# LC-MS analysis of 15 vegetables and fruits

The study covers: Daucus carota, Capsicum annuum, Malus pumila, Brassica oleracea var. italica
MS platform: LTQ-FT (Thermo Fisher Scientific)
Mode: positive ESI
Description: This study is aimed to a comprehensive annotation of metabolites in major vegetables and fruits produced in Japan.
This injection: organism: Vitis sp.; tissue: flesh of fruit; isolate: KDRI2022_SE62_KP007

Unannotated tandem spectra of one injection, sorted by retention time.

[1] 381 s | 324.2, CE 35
268.2; 100
212.1; 4

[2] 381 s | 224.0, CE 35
182.8; 100
207.0; 12
200.7; 10
208.0; 10
205.9; 5
163.9; 4
179.8; 3
178.1; 3
164.8; 3
203.5; 2
148.7; 2
153.0; 2
196.0; 1

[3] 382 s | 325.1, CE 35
268.1; 100
269.2; 22
212.0; 4
289.1; 3
271.1; 1
288.4; 1

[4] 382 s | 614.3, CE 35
596.7; 100
568.1; 68
564.4; 56
548.0; 44
597.6; 40
572.8; 37
356.9; 32
454.2; 30
512.3; 27
397.2; 21
310.3; 18
595.9; 14
296.9; 12
586.4; 11

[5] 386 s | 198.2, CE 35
96.9; 100
82.9; 97
68.8; 66
106.9; 61
121.0; 61
80.9; 60
94.9; 56
92.9; 39
111.0; 39
99.9; 36
180.0; 34
71.8; 27
78.9; 25
114.0; 24
125.0; 23
128.1; 23
86.0; 22
157.0; 19
70.9; 19
156.1; 18
163.1; 16
138.9; 15
110.2; 14
134.9; 12
66.9; 10
109.0; 9
142.2; 9
138.2; 8

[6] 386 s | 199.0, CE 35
158.0; 100
82.9; 95
96.9; 88
95.0; 69
110.8; 68
106.9; 50
80.9; 48
120.9; 47
68.9; 46
181.1; 44
92.9; 40
114.0; 33
127.9; 30
71.9; 28
84.0; 27
100.0; 26
135.0; 23
163.0; 22
97.9; 17
124.9; 17
78.9; 17
85.9; 15
67.0; 15
180.1; 15
138.9; 12
109.0; 12
171.0; 11
115.0; 11

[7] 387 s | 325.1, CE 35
268.2; 100
269.2; 21
289.0; 4
212.1; 3
271.0; 1
307.2; 1

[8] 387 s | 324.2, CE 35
269.2; 100
268.2; 64
289.1; 19
271.1; 6
288.4; 6
307.0; 5
259.0; 4
213.2; 3
252.8; 3
212.0; 2
163.0; 2
144.9; 2
127.0; 1
270.5; 1
217.1; 1
162.4; 1
283.9; 1
223.2; 1

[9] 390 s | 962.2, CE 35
905.8; 100
630.9; 38
530.3; 13

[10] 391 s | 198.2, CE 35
83.0; 100
97.0; 83
107.0; 55
93.0; 48
80.9; 44
68.9; 43
94.9; 39
121.0; 36
110.9; 34
157.0; 31
114.0; 31
100.0; 30
128.0; 29
125.0; 21
180.0; 21
71.9; 19
66.9; 17
135.1; 17
156.1; 16
70.9; 16
78.9; 16
85.9; 15
124.0; 15
110.2; 14
163.0; 12
96.2; 10
84.9; 8
109.1; 8

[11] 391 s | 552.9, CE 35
534.8; 100
361.3; 28
423.3; 17
507.5; 16
290.9; 12
343.8; 11
508.6; 10
512.2; 10
535.8; 8
465.8; 8
522.2; 6
493.7; 6
528.3; 5

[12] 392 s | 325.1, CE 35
268.2; 100
269.2; 20
288.8; 4
212.1; 3
307.2; 1
271.0; 1

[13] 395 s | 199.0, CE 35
82.9; 100
97.0; 92
106.9; 71
121.0; 64
80.9; 60
181.1; 58
157.9; 52
94.9; 51
68.9; 49
111.0; 47
99.9; 43
114.0; 38
128.0; 29
93.0; 28
84.9; 27
163.1; 26
71.9; 23
78.9; 23
180.1; 22
139.1; 21
124.9; 19
85.9; 19
135.0; 19
66.8; 18
98.0; 14
123.0; 13
70.9; 12
95.9; 12

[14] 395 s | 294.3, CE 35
249.0; 100
253.0; 8
248.4; 7
253.8; 4
276.1; 3
173.0; 2
215.0; 1

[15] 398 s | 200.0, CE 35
158.8; 100
181.9; 2
176.7; 1

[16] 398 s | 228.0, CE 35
186.8; 100
210.1; 2
209.0; 1

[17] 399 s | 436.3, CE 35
391.1; 100
390.5; 6
394.7; 3
418.9; 3
278.5; 2
416.1; 1
259.8; 1
417.9; 1
406.2; 1
419.6; 1
347.3; 1
408.8; 1

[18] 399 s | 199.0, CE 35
82.8; 100
96.9; 89
120.9; 66
158.0; 62
106.9; 58
80.9; 48
94.9; 46
92.9; 45
113.9; 43
69.0; 43
110.9; 41
181.2; 32
100.0; 26
71.8; 23
128.1; 21
79.0; 19
163.1; 19
109.0; 17
66.9; 17
97.9; 16
86.0; 15
70.9; 14
135.0; 14
180.4; 14
96.0; 13
125.0; 13
83.9; 11
124.3; 10

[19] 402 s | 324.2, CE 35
268.2; 100
212.1; 3

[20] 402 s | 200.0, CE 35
158.8; 100
181.9; 1
176.7; 1
98.0; 1

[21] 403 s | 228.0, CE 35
186.9; 100
210.1; 3
209.2; 2
199.9; 1
204.9; 1

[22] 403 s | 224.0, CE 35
182.9; 100
207.0; 18
200.8; 12
208.0; 11
206.0; 5
178.0; 3
209.8; 3
196.1; 3
194.7; 2
180.0; 2
164.7; 1
140.1; 1
160.0; 1
168.0; 1
122.0; 1

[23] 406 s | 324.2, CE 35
268.1; 100
212.0; 4

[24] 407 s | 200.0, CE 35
158.8; 100
182.0; 1

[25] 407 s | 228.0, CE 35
186.8; 100
210.1; 2
200.1; 2
193.2; 1

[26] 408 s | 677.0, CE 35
580.8; 100
668.2; 97
633.5; 79
485.2; 48
658.7; 44
635.5; 37
435.1; 37
586.9; 26
353.1; 26

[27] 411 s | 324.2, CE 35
268.1; 100
212.1; 3

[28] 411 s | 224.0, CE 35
182.9; 100
208.1; 17
207.1; 11
206.0; 7
196.0; 5
178.0; 5
200.8; 4
194.4; 2
180.1; 2
164.0; 1
205.3; 1
148.2; 1
117.0; 1
181.8; 1

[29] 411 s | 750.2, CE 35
658.6; 100
689.4; 94
679.6; 27

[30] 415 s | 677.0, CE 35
658.7; 100
632.1; 33
661.2; 27
642.6; 21
640.4; 19
397.1; 9

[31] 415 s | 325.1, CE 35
268.2; 100
269.2; 22
289.0; 4
212.0; 3
307.0; 1
271.0; 1

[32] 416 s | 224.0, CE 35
183.0; 100
208.1; 20
207.1; 16
200.9; 8
195.9; 4
206.1; 3
180.0; 3
178.1; 3
168.2; 3
150.0; 2
165.0; 1
179.2; 1
209.0; 1

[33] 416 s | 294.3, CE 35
249.1; 100
252.9; 3
253.9; 3
172.9; 3
276.1; 3
234.1; 1
238.1; 1
277.2; 1

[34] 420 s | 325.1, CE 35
268.1; 100
269.2; 21
212.1; 3
288.9; 3
307.2; 1

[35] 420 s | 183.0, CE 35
141.8; 100
165.0; 2
104.8; 2
123.0; 2
159.9; 2

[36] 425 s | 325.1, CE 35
268.2; 100
269.1; 22
289.0; 3
212.1; 3

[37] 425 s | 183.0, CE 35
141.8; 100
164.9; 2
159.8; 1
104.9; 1
123.1; 1

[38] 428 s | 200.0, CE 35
158.8; 100
176.7; 1

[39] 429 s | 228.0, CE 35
186.8; 100
210.1; 2
204.6; 1

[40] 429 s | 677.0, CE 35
658.4; 100
545.6; 18
612.4; 11
648.6; 10
235.4; 8
355.4; 6
649.7; 4

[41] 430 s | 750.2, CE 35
726.5; 100
713.8; 69
653.8; 60

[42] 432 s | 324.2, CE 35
268.2; 100
212.1; 3

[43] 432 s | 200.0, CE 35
158.8; 100
176.8; 1
181.9; 1

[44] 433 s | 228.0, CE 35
186.8; 100
210.1; 3
209.2; 2
204.9; 1

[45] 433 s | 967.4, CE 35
912.9; 100

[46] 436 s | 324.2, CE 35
268.1; 100
212.1; 3

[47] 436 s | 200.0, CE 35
158.8; 100
181.9; 2
176.8; 1

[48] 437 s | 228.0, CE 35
186.8; 100
210.1; 2
209.2; 1
204.5; 1

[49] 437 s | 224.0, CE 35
182.8; 100
208.0; 18
207.0; 15
200.7; 13
206.1; 6
195.9; 4
178.1; 4
180.0; 3
160.0; 2
203.6; 2
176.9; 1
204.8; 1
181.2; 1
151.8; 1
188.0; 1
149.1; 1

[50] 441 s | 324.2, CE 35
268.1; 100
212.1; 3

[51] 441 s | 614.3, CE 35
596.6; 100
586.2; 80
605.8; 71
597.6; 45
549.3; 30
573.0; 30
516.0; 26
593.5; 23
468.5; 21
550.4; 21
307.5; 19
538.9; 18
455.7; 15
257.0; 14
309.9; 13
414.6; 13
569.3; 12
309.2; 10
221.2; 6
567.0; 5
598.5; 5
